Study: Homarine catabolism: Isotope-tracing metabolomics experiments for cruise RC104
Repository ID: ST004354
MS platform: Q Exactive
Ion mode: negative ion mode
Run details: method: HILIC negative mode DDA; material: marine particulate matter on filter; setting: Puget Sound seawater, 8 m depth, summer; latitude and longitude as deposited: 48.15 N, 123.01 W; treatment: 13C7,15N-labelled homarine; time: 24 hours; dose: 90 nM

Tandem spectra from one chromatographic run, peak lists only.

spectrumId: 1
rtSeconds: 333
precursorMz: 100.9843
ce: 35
peakList:
  56.995: 100
  58.029: 16
  60.992: 50
  74.993: 12
  84.950: 14

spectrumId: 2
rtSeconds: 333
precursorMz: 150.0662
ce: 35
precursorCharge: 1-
peakList:
  67.029: 100
  81.045: 47
  82.014: 16
  91.029: 31
  108.056: 72
  109.039: 69
  118.060: 17
  150.066: 38

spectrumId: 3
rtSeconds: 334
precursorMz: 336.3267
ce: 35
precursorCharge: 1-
peakList:
  54.073: 2
  58.029: 2
  61.987: 2
  64.051: 2
  98.963: 2
  160.930: 2
  179.044: 2
  188.026: 2
  197.887: 2
  275.698: 2
  336.327: 100

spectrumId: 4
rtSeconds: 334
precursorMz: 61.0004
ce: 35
peakList:
  60.992: 100

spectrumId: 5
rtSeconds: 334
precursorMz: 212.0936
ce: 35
peakList:
  63.961: 46
  64.969: 100
  92.049: 31
  93.033: 5
  134.027: 4
  136.043: 23
  141.001: 42
  146.097: 37
  148.112: 63
  156.012: 19

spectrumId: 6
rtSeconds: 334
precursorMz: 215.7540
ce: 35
peakList:
  64.049: 9
  65.957: 15
  66.965: 26
  68.964: 13
  68.969: 16
  82.043: 9
  82.999: 9
  94.028: 19
  126.904: 100
  135.921: 12
  137.887: 12
  143.994: 12
  144.008: 97
  144.996: 13
  148.112: 11
  148.846: 10
  176.032: 28
  183.999: 10

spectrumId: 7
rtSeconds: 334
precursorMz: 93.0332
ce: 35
peakList:
  59.966: 1
  65.013: 3
  65.038: 1
  65.997: 1
  68.009: 1
  73.010: 3
  73.012: 1
  74.990: 11
  75.961: 1
  76.969: 1
  93.033: 100

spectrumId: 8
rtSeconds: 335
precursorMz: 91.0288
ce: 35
peakList:
  50.002: 21
  55.960: 2
  59.966: 9
  64.018: 3
  71.025: 3
  74.990: 59
  75.961: 7
  88.892: 3
  91.029: 100

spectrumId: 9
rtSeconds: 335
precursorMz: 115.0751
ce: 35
peakList:
  59.013: 15
  71.013: 10
  71.049: 11
  73.040: 6
  115.075: 100

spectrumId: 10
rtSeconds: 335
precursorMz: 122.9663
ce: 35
peakList:
  56.995: 80
  58.028: 19
  59.984: 42
  60.992: 19
  65.013: 26
  81.045: 100
  82.029: 28
  111.987: 17

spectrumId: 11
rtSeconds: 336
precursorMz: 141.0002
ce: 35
peakList:
  56.057: 12
  63.961: 65
  74.993: 100
  93.033: 13
  98.002: 11
  141.000: 49

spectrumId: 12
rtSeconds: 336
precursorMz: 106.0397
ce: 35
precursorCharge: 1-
peakList:
  59.995: 2
  64.018: 11
  65.013: 13
  72.926: 1
  79.029: 1
  79.910: 1
  106.040: 100

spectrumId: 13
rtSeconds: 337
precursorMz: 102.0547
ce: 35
peakList:
  61.987: 53
  66.319: 4
  66.452: 5
  73.028: 78
  75.451: 5
  78.122: 5
  82.551: 5
  95.621: 5
  102.055: 100

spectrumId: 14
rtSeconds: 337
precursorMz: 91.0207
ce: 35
peakList:
  50.002: 37
  59.013: 6
  59.966: 16
  64.018: 8
  74.990: 100
  75.961: 13
  81.066: 5
  91.021: 55

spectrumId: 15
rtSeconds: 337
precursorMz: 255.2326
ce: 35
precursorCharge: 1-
peakList:
  255.233: 100

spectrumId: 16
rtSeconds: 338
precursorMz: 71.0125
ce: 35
peakList:
  59.254: 2
  61.871: 2
  63.780: 3
  69.268: 2
  71.013: 100

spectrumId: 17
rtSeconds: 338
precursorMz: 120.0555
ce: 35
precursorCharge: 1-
peakList:
  61.987: 13
  65.013: 4
  79.029: 6
  79.096: 4
  107.924: 4
  120.056: 100

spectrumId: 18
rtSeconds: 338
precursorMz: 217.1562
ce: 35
peakList:
  54.916: 39
  63.025: 37
  82.920: 36
  111.935: 39
  126.904: 100
  149.116: 41
  176.838: 42
  187.108: 51

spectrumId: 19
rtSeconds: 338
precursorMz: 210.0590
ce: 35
peakList:
  61.987: 62
  63.961: 15
  64.969: 16
  92.049: 10
  141.001: 72
  146.096: 4
  156.012: 64
  210.059: 100

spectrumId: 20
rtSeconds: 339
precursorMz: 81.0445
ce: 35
peakList:
  64.018: 5
  65.013: 19
  81.045: 100

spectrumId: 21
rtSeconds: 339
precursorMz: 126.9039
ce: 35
peakList:
  126.904: 100

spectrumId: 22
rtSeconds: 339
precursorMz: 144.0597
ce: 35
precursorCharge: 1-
peakList:
  65.013: 73
  65.997: 76
  68.929: 45
  69.091: 45
  69.103: 43
  78.968: 49
  89.013: 47
  99.924: 100
  118.040: 90
  125.866: 50

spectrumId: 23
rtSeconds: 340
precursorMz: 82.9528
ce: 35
peakList:
  66.958: 5
  82.953: 100

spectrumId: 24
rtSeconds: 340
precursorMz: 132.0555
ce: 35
peakList:
  65.013: 13
  67.029: 67
  77.013: 18
  81.044: 21
  91.029: 92
  95.984: 9
  105.044: 31
  122.953: 9
  132.056: 100

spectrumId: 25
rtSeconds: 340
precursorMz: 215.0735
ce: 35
peakList:
  64.969: 1
  65.957: 11
  66.965: 22
  92.049: 3
  93.053: 4
  126.904: 1
  138.039: 3
  139.042: 2
  142.996: 4
  144.000: 5
  144.008: 3
  147.100: 8
  149.116: 14
  158.007: 2
  159.011: 2
  171.019: 1
  171.102: 1
  215.074: 100

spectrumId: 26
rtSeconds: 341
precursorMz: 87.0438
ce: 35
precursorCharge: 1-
peakList:
  65.042: 3
  69.006: 3
  78.972: 3
  87.044: 100

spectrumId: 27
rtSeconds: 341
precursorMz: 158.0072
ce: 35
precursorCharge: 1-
peakList:
  78.918: 7
  80.968: 6
  81.976: 6
  92.049: 61
  93.053: 1
  94.056: 2
  95.975: 2
  131.043: 1
  134.972: 3
  135.968: 2
  158.007: 100

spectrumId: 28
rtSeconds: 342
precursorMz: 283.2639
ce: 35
peakList:
  283.264: 100

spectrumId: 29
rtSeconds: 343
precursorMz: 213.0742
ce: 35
peakList:
  63.961: 10
  64.969: 20
  65.968: 2
  66.965: 1
  92.049: 3
  93.053: 3
  136.043: 3
  137.046: 1
  141.001: 4
  142.004: 5
  146.097: 1
  147.100: 7
  148.112: 1
  149.116: 12
  156.012: 1
  157.015: 2
  213.078: 100

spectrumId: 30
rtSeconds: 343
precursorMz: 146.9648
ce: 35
peakList:
  61.987: 100

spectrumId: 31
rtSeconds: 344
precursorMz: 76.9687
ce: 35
peakList:
  59.966: 4
  59.984: 2
  76.969: 100

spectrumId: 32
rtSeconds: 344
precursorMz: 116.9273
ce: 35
peakList:
  57.033: 1
  71.049: 2
  73.028: 2
  83.044: 1
  90.009: 1
  99.925: 19
  107.970: 1
  116.927: 100

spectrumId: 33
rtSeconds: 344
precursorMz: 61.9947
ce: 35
peakList:
  61.987: 100

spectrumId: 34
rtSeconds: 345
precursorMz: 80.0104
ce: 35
peakList:
  61.338: 92
  63.612: 87
  66.326: 100
  66.426: 93
  70.575: 90
  72.384: 89

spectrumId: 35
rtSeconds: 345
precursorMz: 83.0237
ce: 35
peakList:
  66.958: 18
  83.024: 100

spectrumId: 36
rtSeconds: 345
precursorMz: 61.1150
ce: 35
peakList:
  60.992: 100

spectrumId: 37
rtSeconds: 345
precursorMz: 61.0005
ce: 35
peakList:
  60.992: 100

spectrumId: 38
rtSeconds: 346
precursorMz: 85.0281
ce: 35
peakList:
  68.955: 45
  85.028: 100

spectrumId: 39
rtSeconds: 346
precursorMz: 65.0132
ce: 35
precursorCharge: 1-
peakList:
  50.046: 1
  65.013: 100

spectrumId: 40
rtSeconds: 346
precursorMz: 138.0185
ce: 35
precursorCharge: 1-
peakList:
  64.919: 4
  69.091: 4
  79.901: 4
  79.956: 4
  100.910: 4
  104.866: 4
  108.020: 33
  138.019: 100

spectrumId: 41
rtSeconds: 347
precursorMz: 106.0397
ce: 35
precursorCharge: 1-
peakList:
  59.995: 1
  64.018: 11
  65.013: 15
  79.029: 1
  106.040: 100

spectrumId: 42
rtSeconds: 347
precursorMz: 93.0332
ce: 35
peakList:
  65.013: 1
  65.038: 2
  70.028: 1
  73.010: 4
  74.989: 4
  93.033: 100

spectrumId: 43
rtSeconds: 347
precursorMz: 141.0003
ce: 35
peakList:
  56.078: 8
  63.961: 68
  74.993: 100
  78.983: 10
  93.033: 21
  118.074: 8
  126.861: 9
  131.113: 9
  141.001: 71

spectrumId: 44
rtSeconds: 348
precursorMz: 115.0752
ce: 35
peakList:
  54.062: 4
  55.039: 4
  59.013: 12
  71.013: 7
  71.049: 14
  73.039: 6
  82.932: 4
  85.004: 4
  97.132: 4
  97.930: 5
  115.075: 100

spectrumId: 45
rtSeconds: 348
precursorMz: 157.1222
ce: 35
peakList:
  65.013: 2
  74.993: 3
  78.972: 8
  79.980: 9
  90.970: 24
  92.049: 42
  93.053: 100
  93.959: 3
  130.040: 11
  134.972: 3
  157.122: 71

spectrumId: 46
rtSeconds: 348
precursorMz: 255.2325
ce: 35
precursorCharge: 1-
peakList:
  255.233: 100

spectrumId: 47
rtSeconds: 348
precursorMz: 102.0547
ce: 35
peakList:
  61.987: 49
  73.028: 77
  78.989: 5
  79.087: 6
  79.112: 6
  102.055: 100

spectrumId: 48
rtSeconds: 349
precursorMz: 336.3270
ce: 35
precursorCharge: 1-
peakList:
  54.913: 1
  58.029: 4
  61.987: 2
  91.890: 2
  234.946: 2
  336.327: 100

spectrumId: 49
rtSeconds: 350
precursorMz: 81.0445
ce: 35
peakList:
  64.018: 5
  65.013: 18
  81.045: 100

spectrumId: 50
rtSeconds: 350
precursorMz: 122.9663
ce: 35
peakList:
  56.995: 59
  57.042: 13
  58.029: 22
  59.984: 15
  81.045: 100
  82.029: 27
  95.060: 16

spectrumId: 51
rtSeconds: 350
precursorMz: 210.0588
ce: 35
peakList:
  61.987: 7
  63.961: 13
  64.969: 14
  92.049: 11
  93.033: 2
  134.027: 2
  141.001: 75
  156.012: 59
  183.067: 2
  210.059: 100

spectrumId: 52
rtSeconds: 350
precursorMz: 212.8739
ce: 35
peakList:
  63.961: 47
  64.969: 100
  65.968: 7
  92.049: 14
  93.053: 17
  136.043: 13
  137.046: 8
  141.001: 17
  142.004: 26
  146.097: 3
  147.100: 36
  148.112: 6
  149.115: 53
  156.012: 8
  157.015: 12

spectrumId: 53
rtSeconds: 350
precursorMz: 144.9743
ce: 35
peakList:
  51.918: 18
  59.585: 15
  61.644: 13
  69.578: 14
  72.611: 15
  73.137: 15
  76.854: 14
  85.518: 16
  87.663: 15
  90.762: 14
  118.040: 100

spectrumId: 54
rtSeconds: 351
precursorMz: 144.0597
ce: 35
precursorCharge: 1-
peakList:
  76.077: 22
  78.931: 21
  79.017: 25
  79.023: 30
  79.946: 26
  99.066: 44
  99.924: 100
  118.040: 31

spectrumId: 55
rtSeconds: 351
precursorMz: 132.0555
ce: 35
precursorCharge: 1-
peakList:
  63.919: 7
  65.013: 24
  67.029: 63
  77.013: 18
  81.045: 19
  82.998: 9
  91.029: 100
  93.000: 16
  96.080: 8
  105.044: 18
  132.056: 73

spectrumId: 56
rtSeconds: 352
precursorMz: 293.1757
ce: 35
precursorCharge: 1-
peakList:
  61.987: 8
  71.013: 7
  96.959: 3
  146.965: 5
  192.115: 6
  193.159: 2
  218.094: 3
  219.816: 5
  220.146: 43
  221.154: 100
  236.105: 86
  293.177: 26

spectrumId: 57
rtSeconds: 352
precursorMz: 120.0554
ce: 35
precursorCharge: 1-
peakList:
  52.178: 4
  52.321: 4
  53.406: 4
  61.987: 10
  63.756: 4
  66.495: 4
  69.436: 4
  77.777: 5
  80.043: 5
  105.330: 4
  118.446: 4
  120.056: 100

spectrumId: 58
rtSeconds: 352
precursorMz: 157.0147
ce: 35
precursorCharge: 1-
peakList:
  65.013: 2
  78.972: 5
  79.956: 1
  79.980: 6
  89.013: 1
  90.970: 11
  92.049: 13
  93.053: 60
  93.959: 1
  113.060: 2
  113.096: 1
  115.029: 3
  130.040: 12
  134.972: 3
  157.015: 100

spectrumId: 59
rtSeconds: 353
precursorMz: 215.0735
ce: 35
peakList:
  65.957: 10
  66.965: 24
  92.049: 3
  93.053: 4
  93.976: 1
  136.023: 1
  138.039: 3
  139.042: 1
  142.996: 4
  144.000: 5
  144.008: 3
  147.100: 9
  149.115: 14
  158.007: 1
  159.011: 2
  171.019: 1
  171.102: 1
  215.074: 100

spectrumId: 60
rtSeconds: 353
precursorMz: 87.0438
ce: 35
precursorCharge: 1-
peakList:
  52.916: 2
  62.063: 3
  87.044: 100

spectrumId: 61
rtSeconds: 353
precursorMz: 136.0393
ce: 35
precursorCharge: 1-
peakList:
  52.961: 37
  63.961: 36
  65.951: 38
  65.997: 48
  92.049: 65
  118.064: 36
  130.041: 33
  136.040: 100

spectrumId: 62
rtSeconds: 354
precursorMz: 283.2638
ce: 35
peakList:
  283.264: 100

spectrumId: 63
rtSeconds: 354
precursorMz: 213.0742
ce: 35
peakList:
  63.961: 10
  64.969: 21
  65.968: 1
  66.965: 1
  92.049: 3
  93.053: 4
  134.027: 1
  136.043: 3
  137.046: 2
  141.000: 4
  142.004: 5
  146.096: 1
  147.100: 7
  148.112: 1
  149.115: 12
  156.012: 1
  157.015: 2
  213.078: 100

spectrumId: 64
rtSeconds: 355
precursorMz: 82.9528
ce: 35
peakList:
  66.958: 5
  82.953: 100

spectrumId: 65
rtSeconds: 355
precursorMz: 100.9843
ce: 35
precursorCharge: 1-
peakList:
  51.985: 13
  56.995: 100
  60.992: 72
  84.950: 14

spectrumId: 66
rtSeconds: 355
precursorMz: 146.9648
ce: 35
peakList:
  61.987: 100

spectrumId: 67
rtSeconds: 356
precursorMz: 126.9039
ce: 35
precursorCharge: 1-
peakList:
  58.897: 1
  79.056: 1
  126.904: 100

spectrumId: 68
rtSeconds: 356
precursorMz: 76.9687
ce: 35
peakList:
  59.966: 3
  59.984: 3
  76.969: 100

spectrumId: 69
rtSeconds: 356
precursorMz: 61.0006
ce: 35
peakList:
  60.992: 100

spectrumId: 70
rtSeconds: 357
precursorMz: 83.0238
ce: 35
peakList:
  66.958: 18
  83.024: 100

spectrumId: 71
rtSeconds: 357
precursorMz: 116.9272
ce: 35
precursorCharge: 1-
peakList:
  57.033: 1
  60.992: 1
  61.043: 1
  62.968: 1
  67.932: 1
  71.049: 2
  73.028: 3
  90.008: 2
  99.925: 20
  116.927: 100

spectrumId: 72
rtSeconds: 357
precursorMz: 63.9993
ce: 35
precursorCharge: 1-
peakList:
  63.961: 2
  63.991: 100
  63.999: 17

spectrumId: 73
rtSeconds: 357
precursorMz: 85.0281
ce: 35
peakList:
  68.955: 60
  74.969: 6
  85.028: 100

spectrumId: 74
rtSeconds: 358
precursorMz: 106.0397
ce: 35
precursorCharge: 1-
peakList:
  59.995: 2
  64.018: 10
  65.013: 14
  72.898: 1
  73.003: 1
  79.029: 1
  106.040: 100
